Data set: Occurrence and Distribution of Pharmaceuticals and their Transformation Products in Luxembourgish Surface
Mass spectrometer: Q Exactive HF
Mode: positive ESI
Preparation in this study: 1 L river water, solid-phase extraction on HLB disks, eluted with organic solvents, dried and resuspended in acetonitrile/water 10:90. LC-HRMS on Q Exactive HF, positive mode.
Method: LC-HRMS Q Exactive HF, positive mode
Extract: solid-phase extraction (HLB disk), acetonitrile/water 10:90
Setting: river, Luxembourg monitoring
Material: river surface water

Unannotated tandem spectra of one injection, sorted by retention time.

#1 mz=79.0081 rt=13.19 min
| m/z | rel. int. |
|---|---|
| 63.998 | 100 |
| 61.011 | 35 |
| 62.019 | 9 |
| 62.990 | 3 |

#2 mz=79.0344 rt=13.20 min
| m/z | rel. int. |
|---|---|
| 63.998 | 100 |
| 61.011 | 35 |
| 62.019 | 9 |
| 62.990 | 4 |

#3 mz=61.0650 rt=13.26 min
| m/z | rel. int. |
|---|---|
| 61.065 | 100 |
| 61.040 | 39 |
| 61.011 | 24 |
| 61.084 | 17 |

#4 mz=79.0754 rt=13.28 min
| m/z | rel. int. |
|---|---|
| 63.998 | 100 |
| 61.011 | 34 |
| 62.019 | 8 |
| 62.990 | 4 |

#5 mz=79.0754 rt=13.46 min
| m/z | rel. int. |
|---|---|
| 63.998 | 100 |
| 61.011 | 35 |
| 62.019 | 8 |
| 62.990 | 3 |

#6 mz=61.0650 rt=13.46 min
| m/z | rel. int. |
|---|---|
| 61.065 | 100 |
| 61.040 | 35 |
| 61.011 | 19 |
| 61.084 | 14 |

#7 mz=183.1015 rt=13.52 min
| m/z | rel. int. |
|---|---|
| 123.117 | 100 |
| 183.102 | 52 |
| 165.091 | 27 |
| 137.096 | 26 |
| 61.040 | 20 |
| 123.081 | 19 |
| 95.086 | 14 |
| 99.044 | 12 |
| 155.086 | 11 |
| 151.022 | 10 |

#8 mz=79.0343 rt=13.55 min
| m/z | rel. int. |
|---|---|
| 63.998 | 100 |
| 61.011 | 34 |
| 62.019 | 9 |
| 62.990 | 3 |

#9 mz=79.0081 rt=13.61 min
| m/z | rel. int. |
|---|---|
| 63.998 | 100 |
| 61.011 | 34 |
| 62.019 | 8 |
| 62.990 | 4 |

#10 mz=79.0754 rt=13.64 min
| m/z | rel. int. |
|---|---|
| 63.998 | 100 |
| 61.011 | 35 |
| 62.019 | 9 |
| 62.990 | 4 |

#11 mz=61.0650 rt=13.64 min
| m/z | rel. int. |
|---|---|
| 61.065 | 100 |
| 61.040 | 35 |
| 61.011 | 17 |
| 61.087 | 1 |

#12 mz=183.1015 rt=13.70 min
| m/z | rel. int. |
|---|---|
| 183.102 | 100 |
| 165.091 | 37 |
| 137.096 | 32 |
| 123.081 | 27 |
| 151.022 | 20 |
| 155.086 | 19 |
| 95.086 | 19 |
| 109.101 | 17 |
| 99.044 | 17 |
| 81.070 | 16 |

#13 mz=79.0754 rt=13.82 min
| m/z | rel. int. |
|---|---|
| 63.998 | 100 |
| 61.011 | 35 |
| 62.019 | 8 |
| 62.990 | 4 |

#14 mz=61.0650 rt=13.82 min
| m/z | rel. int. |
|---|---|
| 61.065 | 100 |
| 61.040 | 29 |
| 61.011 | 16 |
| 61.087 | 1 |

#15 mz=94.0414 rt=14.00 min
| m/z | rel. int. |
|---|---|
| 94.041 | 100 |
| 66.047 | 19 |
| 65.039 | 2 |
| 55.018 | 1 |

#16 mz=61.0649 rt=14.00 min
| m/z | rel. int. |
|---|---|
| 61.065 | 100 |
| 61.040 | 29 |
| 61.011 | 16 |
| 61.087 | 1 |

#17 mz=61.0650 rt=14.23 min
| m/z | rel. int. |
|---|---|
| 61.065 | 100 |
| 61.040 | 29 |
| 61.011 | 14 |
| 61.087 | 1 |

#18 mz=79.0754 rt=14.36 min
| m/z | rel. int. |
|---|---|
| 63.998 | 100 |
| 61.011 | 34 |
| 62.019 | 8 |
| 62.990 | 3 |

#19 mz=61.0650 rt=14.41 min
| m/z | rel. int. |
|---|---|
| 61.065 | 100 |
| 61.040 | 27 |
| 61.011 | 12 |
| 61.087 | 1 |

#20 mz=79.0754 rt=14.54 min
| m/z | rel. int. |
|---|---|
| 63.998 | 100 |
| 61.011 | 35 |
| 62.019 | 9 |
| 62.990 | 4 |

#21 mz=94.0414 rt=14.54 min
| m/z | rel. int. |
|---|---|
| 94.042 | 100 |
| 66.047 | 18 |
| 65.039 | 2 |
| 92.058 | 2 |
| 53.039 | 1 |

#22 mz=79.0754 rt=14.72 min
| m/z | rel. int. |
|---|---|
| 63.998 | 100 |
| 61.011 | 35 |
| 62.019 | 8 |
| 62.990 | 3 |

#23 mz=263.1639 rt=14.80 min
| m/z | rel. int. |
|---|---|
| 263.163 | 100 |
| 245.154 | 70 |
| 203.143 | 46 |
| 217.159 | 43 |
| 221.154 | 34 |
| 217.123 | 29 |
| 245.116 | 28 |
| 147.117 | 26 |
| 171.117 | 19 |
| 203.106 | 18 |

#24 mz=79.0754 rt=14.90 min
| m/z | rel. int. |
|---|---|
| 63.998 | 100 |
| 61.011 | 35 |
| 62.019 | 8 |
| 62.990 | 4 |

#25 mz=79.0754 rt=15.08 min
| m/z | rel. int. |
|---|---|
| 63.998 | 100 |
| 61.011 | 35 |
| 62.019 | 8 |
| 62.990 | 4 |

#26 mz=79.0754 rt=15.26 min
| m/z | rel. int. |
|---|---|
| 63.998 | 100 |
| 61.011 | 35 |
| 62.019 | 9 |
| 62.990 | 4 |

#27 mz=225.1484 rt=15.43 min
| m/z | rel. int. |
|---|---|
| 225.148 | 100 |
| 207.138 | 51 |
| 183.117 | 41 |
| 158.060 | 36 |
| 180.081 | 36 |
| 165.091 | 35 |
| 169.101 | 35 |
| 165.128 | 31 |
| 223.087 | 30 |
| 197.133 | 30 |

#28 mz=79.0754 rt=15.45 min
| m/z | rel. int. |
|---|---|
| 63.998 | 100 |
| 61.011 | 34 |
| 62.019 | 9 |
| 62.990 | 4 |

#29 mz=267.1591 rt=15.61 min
| m/z | rel. int. |
|---|---|
| 267.158 | 100 |
| 203.143 | 29 |
| 221.154 | 28 |
| 249.149 | 25 |
| 69.034 | 16 |
| 231.138 | 15 |
| 107.086 | 12 |
| 119.086 | 11 |
| 161.133 | 10 |
| 145.101 | 9 |

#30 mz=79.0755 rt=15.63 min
| m/z | rel. int. |
|---|---|
| 63.998 | 100 |
| 61.011 | 34 |
| 62.019 | 8 |
| 62.990 | 4 |

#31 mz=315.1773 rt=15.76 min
| m/z | rel. int. |
|---|---|
| 177.089 | 100 |
| 315.177 | 38 |
| 207.099 | 30 |
| 297.185 | 3 |
| 297.149 | 3 |
| 253.141 | 3 |
| 269.154 | 2 |
| 269.190 | 2 |
| 209.115 | 2 |
| 255.138 | 1 |

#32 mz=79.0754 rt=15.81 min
| m/z | rel. int. |
|---|---|
| 63.998 | 100 |
| 61.011 | 35 |
| 62.019 | 8 |
| 62.990 | 4 |

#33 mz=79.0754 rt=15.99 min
| m/z | rel. int. |
|---|---|
| 63.998 | 100 |
| 61.011 | 35 |
| 62.019 | 8 |
| 62.990 | 3 |

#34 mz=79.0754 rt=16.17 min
| m/z | rel. int. |
|---|---|
| 63.998 | 100 |
| 61.011 | 35 |
| 62.019 | 9 |
| 62.990 | 3 |

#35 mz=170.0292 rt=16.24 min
| m/z | rel. int. |
|---|---|
| 170.030 | 100 |
| 142.023 | 1 |
| 138.091 | 1 |
| 155.086 | 1 |
| 115.012 | 1 |

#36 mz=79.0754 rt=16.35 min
| m/z | rel. int. |
|---|---|
| 63.998 | 100 |
| 61.011 | 35 |
| 62.019 | 9 |
| 62.990 | 4 |

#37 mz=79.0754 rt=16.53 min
| m/z | rel. int. |
|---|---|
| 63.998 | 100 |
| 61.011 | 34 |
| 62.019 | 8 |
| 62.990 | 4 |

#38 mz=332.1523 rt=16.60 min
| m/z | rel. int. |
|---|---|
| 304.108 | 100 |
| 332.157 | 17 |
| 314.180 | 11 |
| 286.188 | 10 |
| 217.159 | 10 |
| 314.142 | 8 |
| 286.098 | 7 |
| 314.212 | 5 |
| 315.162 | 4 |
| 279.105 | 4 |

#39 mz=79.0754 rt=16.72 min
| m/z | rel. int. |
|---|---|
| 63.998 | 100 |
| 61.011 | 34 |
| 62.019 | 8 |
| 62.990 | 4 |

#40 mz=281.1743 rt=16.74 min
| m/z | rel. int. |
|---|---|
| 263.164 | 100 |
| 281.173 | 54 |
| 175.148 | 49 |
| 235.169 | 48 |
| 175.112 | 44 |
| 245.154 | 36 |
| 217.159 | 31 |
| 263.108 | 18 |
| 137.096 | 17 |
| 221.118 | 16 |

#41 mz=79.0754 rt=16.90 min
| m/z | rel. int. |
|---|---|
| 63.998 | 100 |
| 61.011 | 35 |
| 62.019 | 8 |
| 62.990 | 3 |

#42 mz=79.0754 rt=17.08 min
| m/z | rel. int. |
|---|---|
| 63.998 | 100 |
| 61.011 | 34 |
| 62.019 | 8 |
| 62.990 | 4 |

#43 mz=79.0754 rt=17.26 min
| m/z | rel. int. |
|---|---|
| 63.998 | 100 |
| 61.011 | 35 |
| 62.019 | 8 |
| 62.990 | 3 |

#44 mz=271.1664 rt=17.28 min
| m/z | rel. int. |
|---|---|
| 271.168 | 100 |
| 253.123 | 6 |
| 211.148 | 6 |
| 253.159 | 6 |
| 225.164 | 5 |
| 225.128 | 5 |
| 253.195 | 4 |
| 183.117 | 4 |
| 197.133 | 4 |
| 211.112 | 4 |

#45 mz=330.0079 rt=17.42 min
| m/z | rel. int. |
|---|---|
| 98.984 | 100 |
| 174.992 | 5 |
| 312.163 | 3 |
| 176.989 | 2 |
| 131.011 | 2 |
| 312.198 | 2 |
| 175.996 | 2 |
| 100.989 | 2 |
| 116.995 | 1 |
| 99.988 | 1 |

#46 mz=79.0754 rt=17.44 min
| m/z | rel. int. |
|---|---|
| 63.998 | 100 |
| 61.011 | 34 |
| 62.019 | 8 |
| 62.990 | 4 |

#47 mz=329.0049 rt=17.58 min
| m/z | rel. int. |
|---|---|
| 98.984 | 100 |
| 311.164 | 16 |
| 283.169 | 10 |
| 311.200 | 10 |
| 217.159 | 7 |
| 297.151 | 7 |
| 174.993 | 6 |
| 269.153 | 5 |
| 271.188 | 5 |
| 95.086 | 5 |

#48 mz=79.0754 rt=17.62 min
| m/z | rel. int. |
|---|---|
| 63.998 | 100 |
| 61.011 | 35 |
| 62.019 | 9 |
| 62.990 | 4 |

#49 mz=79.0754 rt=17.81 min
| m/z | rel. int. |
|---|---|
| 63.998 | 100 |
| 61.011 | 35 |
| 62.019 | 8 |
| 62.990 | 4 |

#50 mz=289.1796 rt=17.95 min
| m/z | rel. int. |
|---|---|
| 289.178 | 100 |
| 229.159 | 20 |
| 175.112 | 19 |
| 271.169 | 13 |
| 243.174 | 11 |
| 201.164 | 7 |
| 159.117 | 7 |
| 145.101 | 6 |
| 95.086 | 5 |
| 185.133 | 5 |

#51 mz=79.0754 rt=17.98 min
| m/z | rel. int. |
|---|---|
| 63.998 | 100 |
| 61.011 | 34 |
| 62.019 | 9 |
| 62.990 | 4 |

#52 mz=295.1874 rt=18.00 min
| m/z | rel. int. |
|---|---|
| 295.188 | 100 |
| 277.159 | 3 |
| 249.164 | 3 |
| 83.086 | 3 |
| 277.123 | 3 |
| 109.101 | 2 |
| 277.179 | 2 |
| 107.086 | 2 |
| 69.070 | 2 |
| 135.117 | 2 |

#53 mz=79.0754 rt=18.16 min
| m/z | rel. int. |
|---|---|
| 63.998 | 100 |
| 61.011 | 34 |
| 62.019 | 9 |
| 62.990 | 3 |

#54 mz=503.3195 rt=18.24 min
| m/z | rel. int. |
|---|---|
| 503.321 | 100 |
| 366.150 | 19 |
| 306.129 | 17 |
| 308.145 | 9 |
| 334.088 | 5 |
| 348.139 | 5 |
| 292.077 | 4 |
| 352.098 | 3 |
| 294.129 | 3 |
| 389.252 | 1 |

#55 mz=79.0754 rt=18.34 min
| m/z | rel. int. |
|---|---|
| 63.998 | 100 |
| 61.011 | 35 |
| 62.019 | 8 |
| 62.990 | 4 |

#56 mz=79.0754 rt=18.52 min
| m/z | rel. int. |
|---|---|
| 63.998 | 100 |
| 61.011 | 34 |
| 62.019 | 8 |
| 62.990 | 3 |

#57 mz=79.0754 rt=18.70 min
| m/z | rel. int. |
|---|---|
| 63.998 | 100 |
| 61.011 | 34 |
| 62.019 | 8 |
| 62.990 | 4 |

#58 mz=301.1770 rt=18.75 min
| m/z | rel. int. |
|---|---|
| 301.178 | 100 |
| 283.170 | 4 |
| 269.153 | 4 |
| 283.206 | 4 |
| 255.174 | 3 |
| 287.165 | 3 |
| 255.211 | 3 |
| 95.086 | 3 |
| 159.117 | 3 |
| 147.117 | 3 |

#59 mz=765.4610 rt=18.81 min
| m/z | rel. int. |
|---|---|
| 693.441 | 100 |
| 765.462 | 82 |
| 621.419 | 21 |

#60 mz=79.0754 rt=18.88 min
| m/z | rel. int. |
|---|---|
| 63.998 | 100 |
| 61.011 | 35 |
| 62.019 | 8 |
| 62.990 | 4 |

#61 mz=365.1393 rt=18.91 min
| m/z | rel. int. |
|---|---|
| 307.272 | 100 |
| 126.053 | 82 |
| 262.214 | 71 |
| 240.232 | 32 |
| 347.129 | 6 |
| 365.137 | 4 |
| 347.202 | 3 |
| 319.134 | 2 |
| 333.204 | 2 |
| 267.173 | 2 |

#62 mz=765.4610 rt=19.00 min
| m/z | rel. int. |
|---|---|
| 693.440 | 100 |
| 765.454 | 91 |
| 621.419 | 20 |
| 733.471 | 2 |

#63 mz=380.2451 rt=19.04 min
| m/z | rel. int. |
|---|---|
| 380.247 | 100 |
| 207.773 | 5 |
| 362.149 | 4 |
| 207.784 | 4 |
| 362.180 | 4 |
| 309.298 | 3 |
| 83.049 | 2 |
| 289.891 | 2 |
| 295.171 | 2 |
| 61.055 | 2 |

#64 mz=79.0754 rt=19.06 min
| m/z | rel. int. |
|---|---|
| 63.998 | 100 |
| 61.011 | 34 |
| 62.019 | 9 |
| 62.990 | 4 |

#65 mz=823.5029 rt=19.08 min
| m/z | rel. int. |
|---|---|
| 751.482 | 100 |
| 823.503 | 82 |
| 679.461 | 20 |

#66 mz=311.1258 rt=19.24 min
| m/z | rel. int. |
|---|---|
| 142.939 | 100 |
| 311.127 | 38 |
| 293.191 | 5 |
| 95.086 | 4 |
| 293.154 | 3 |
| 251.180 | 3 |
| 265.196 | 3 |
| 81.070 | 2 |
| 237.165 | 2 |
| 109.101 | 2 |

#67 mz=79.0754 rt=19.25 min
| m/z | rel. int. |
|---|---|
| 63.998 | 100 |
| 61.011 | 35 |
| 62.019 | 9 |
| 62.990 | 4 |

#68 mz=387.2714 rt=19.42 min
| m/z | rel. int. |
|---|---|
| 387.272 | 100 |
| 369.242 | 2 |
| 95.086 | 1 |
| 369.205 | 1 |
| 355.189 | 1 |
| 359.137 | 1 |
| 261.037 | 1 |
| 91.058 | 1 |
| 109.102 | 1 |
| 135.117 | 1 |

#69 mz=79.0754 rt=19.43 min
| m/z | rel. int. |
|---|---|
| 63.998 | 100 |
| 61.011 | 34 |
| 62.019 | 8 |
| 62.990 | 4 |

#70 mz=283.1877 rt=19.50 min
| m/z | rel. int. |
|---|---|
| 283.188 | 100 |
| 237.164 | 2 |
| 265.196 | 2 |
| 223.148 | 2 |
| 265.159 | 2 |
| 95.086 | 2 |
| 255.174 | 1 |
| 223.076 | 1 |
| 109.101 | 1 |
| 251.180 | 1 |

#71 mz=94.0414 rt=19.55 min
| m/z | rel. int. |
|---|---|
| 94.042 | 100 |
| 66.047 | 20 |
| 65.039 | 3 |
| 53.039 | 3 |

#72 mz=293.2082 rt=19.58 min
| m/z | rel. int. |
|---|---|
| 293.210 | 100 |
| 81.070 | 10 |
| 275.180 | 9 |
| 151.112 | 8 |
| 95.086 | 8 |
| 209.118 | 8 |
| 109.101 | 8 |
| 121.101 | 8 |
| 123.117 | 8 |
| 251.107 | 7 |

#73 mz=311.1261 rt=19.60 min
| m/z | rel. int. |
|---|---|
| 142.939 | 100 |
| 311.127 | 36 |
| 293.189 | 1 |

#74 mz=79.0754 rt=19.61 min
| m/z | rel. int. |
|---|---|
| 63.998 | 100 |
| 61.011 | 34 |
| 62.019 | 9 |
| 62.990 | 4 |

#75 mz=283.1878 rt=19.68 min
| m/z | rel. int. |
|---|---|
| 283.188 | 100 |
| 109.101 | 3 |
| 233.227 | 3 |
| 97.101 | 3 |
| 95.086 | 3 |
| 196.206 | 3 |
| 237.164 | 3 |
| 81.070 | 3 |
| 184.170 | 3 |
| 265.195 | 2 |

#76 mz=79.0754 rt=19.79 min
| m/z | rel. int. |
|---|---|
| 63.998 | 100 |
| 61.011 | 34 |
| 62.019 | 8 |
| 62.990 | 4 |

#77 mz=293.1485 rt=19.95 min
| m/z | rel. int. |
|---|---|
| 293.149 | 100 |
| 109.101 | 3 |
| 95.086 | 3 |
| 81.070 | 3 |
| 151.112 | 3 |
| 179.143 | 2 |
| 261.183 | 2 |
| 147.117 | 2 |
| 135.117 | 2 |
| 133.101 | 2 |

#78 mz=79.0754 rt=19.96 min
| m/z | rel. int. |
|---|---|
| 63.998 | 100 |
| 61.011 | 35 |
| 62.019 | 8 |
| 62.990 | 4 |

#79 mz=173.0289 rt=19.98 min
| m/z | rel. int. |
|---|---|
| 159.013 | 100 |
| 173.029 | 27 |
| 130.982 | 10 |
| 144.998 | 9 |
| 156.998 | 6 |
| 116.966 | 5 |
| 131.086 | 3 |
| 111.044 | 3 |
| 145.101 | 2 |
| 155.070 | 2 |

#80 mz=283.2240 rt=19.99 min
| m/z | rel. int. |
|---|---|
| 283.225 | 100 |
| 251.182 | 5 |
| 81.070 | 4 |
| 109.101 | 3 |
| 265.195 | 3 |
| 233.227 | 3 |
| 69.070 | 2 |
| 223.075 | 2 |
| 265.159 | 2 |
| 135.117 | 2 |

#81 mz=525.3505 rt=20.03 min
| m/z | rel. int. |
|---|---|
| 525.351 | 100 |
| 89.060 | 1 |
| 59.049 | 1 |

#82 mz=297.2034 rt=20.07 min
| m/z | rel. int. |
|---|---|
| 297.204 | 100 |
| 123.117 | 4 |
| 95.086 | 4 |
| 109.102 | 3 |
| 137.133 | 3 |
| 279.174 | 3 |
| 81.070 | 3 |
| 279.211 | 3 |
| 83.086 | 3 |
| 251.180 | 3 |

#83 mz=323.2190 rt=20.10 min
| m/z | rel. int. |
|---|---|
| 323.219 | 100 |
| 291.192 | 5 |
| 95.086 | 5 |
| 62.982 | 4 |
| 305.247 | 4 |
| 171.117 | 4 |
| 277.195 | 3 |
| 305.190 | 3 |
| 109.102 | 3 |
| 291.175 | 3 |

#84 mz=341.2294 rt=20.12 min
| m/z | rel. int. |
|---|---|
| 341.231 | 100 |
| 62.982 | 2 |
| 323.199 | 2 |
| 208.036 | 1 |
| 208.047 | 1 |
| 95.086 | 1 |
| 295.242 | 1 |
| 171.118 | 1 |
| 327.195 | 1 |
| 133.102 | 1 |

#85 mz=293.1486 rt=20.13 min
| m/z | rel. int. |
|---|---|
| 293.150 | 100 |
| 95.086 | 3 |
| 223.779 | 2 |
| 123.117 | 2 |
| 214.086 | 2 |
| 109.102 | 2 |
| 80.016 | 2 |

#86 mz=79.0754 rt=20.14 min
| m/z | rel. int. |
|---|---|
| 63.998 | 100 |
| 61.011 | 34 |
| 62.019 | 8 |
| 62.990 | 3 |

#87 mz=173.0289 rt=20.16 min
| m/z | rel. int. |
|---|---|
| 159.013 | 100 |
| 173.029 | 28 |
| 144.998 | 10 |
| 130.982 | 10 |
| 156.998 | 6 |
| 116.966 | 5 |
| 155.071 | 2 |
| 131.086 | 2 |
| 111.044 | 2 |
| 141.003 | 1 |

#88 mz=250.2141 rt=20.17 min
| m/z | rel. int. |
|---|---|
| 250.214 | 100 |
| 232.178 | 11 |
| 58.065 | 6 |
| 106.073 | 5 |
| 91.054 | 4 |
| 226.861 | 3 |
| 131.086 | 3 |
| 192.990 | 3 |
| 118.113 | 3 |
| 173.048 | 3 |

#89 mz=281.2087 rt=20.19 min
| m/z | rel. int. |
|---|---|
| 281.209 | 100 |
| 109.102 | 9 |
| 95.086 | 9 |
| 81.070 | 8 |
| 147.117 | 5 |
| 57.070 | 5 |
| 263.164 | 5 |
| 121.101 | 5 |
| 131.086 | 5 |
| 235.149 | 5 |

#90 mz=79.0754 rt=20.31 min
| m/z | rel. int. |
|---|---|
| 63.998 | 100 |
| 61.011 | 34 |
| 62.019 | 9 |
| 62.990 | 4 |

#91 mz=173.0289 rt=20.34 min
| m/z | rel. int. |
|---|---|
| 159.013 | 100 |
| 173.029 | 25 |
| 144.998 | 10 |
| 130.982 | 9 |
| 156.998 | 5 |
| 116.966 | 5 |
| 131.086 | 3 |
| 111.044 | 3 |
| 155.071 | 2 |
| 154.982 | 1 |

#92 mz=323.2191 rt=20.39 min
| m/z | rel. int. |
|---|---|
| 323.219 | 100 |
| 62.982 | 20 |
| 103.985 | 4 |
| 209.061 | 1 |
| 209.051 | 1 |
| 237.051 | 1 |
| 185.094 | 1 |
| 73.108 | 1 |
| 61.974 | 1 |
| 305.191 | 1 |

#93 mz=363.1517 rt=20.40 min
| m/z | rel. int. |
|---|---|
| 295.165 | 100 |
| 90.977 | 12 |
| 62.982 | 3 |
| 158.964 | 3 |
| 142.939 | 2 |
| 331.224 | 2 |
| 89.060 | 2 |
| 95.086 | 1 |
| 212.051 | 1 |
| 331.206 | 1 |

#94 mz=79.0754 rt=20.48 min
| m/z | rel. int. |
|---|---|
| 63.998 | 100 |
| 61.011 | 34 |
| 62.019 | 8 |
| 62.990 | 4 |

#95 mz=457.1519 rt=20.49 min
| m/z | rel. int. |
|---|---|
| 457.153 | 100 |
| 345.027 | 2 |
| 399.308 | 1 |

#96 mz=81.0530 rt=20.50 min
| m/z | rel. int. |
|---|---|
| 81.053 | 100 |
| 65.994 | 20 |
| 63.007 | 7 |
| 79.054 | 2 |
| 64.014 | 2 |
| 54.042 | 1 |
| 64.986 | 1 |
| 53.039 | 1 |

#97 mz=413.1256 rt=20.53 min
| m/z | rel. int. |
|---|---|
| 413.127 | 100 |
| 301.141 | 22 |
| 189.016 | 12 |
| 355.281 | 8 |
| 171.005 | 7 |
| 369.146 | 6 |
| 209.063 | 3 |
| 62.982 | 3 |

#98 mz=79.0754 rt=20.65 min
| m/z | rel. int. |
|---|---|
| 63.998 | 100 |
| 61.011 | 33 |
| 62.019 | 8 |
| 62.990 | 3 |

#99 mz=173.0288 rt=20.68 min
| m/z | rel. int. |
|---|---|
| 159.013 | 100 |
| 173.029 | 27 |
| 144.998 | 11 |
| 130.982 | 9 |
| 156.998 | 6 |
| 116.966 | 5 |
| 131.086 | 3 |
| 111.044 | 2 |
| 155.071 | 1 |
| 145.101 | 1 |

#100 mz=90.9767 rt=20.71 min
| m/z | rel. int. |
|---|---|
| 65.039 | 100 |
| 86.880 | 16 |
| 89.082 | 16 |
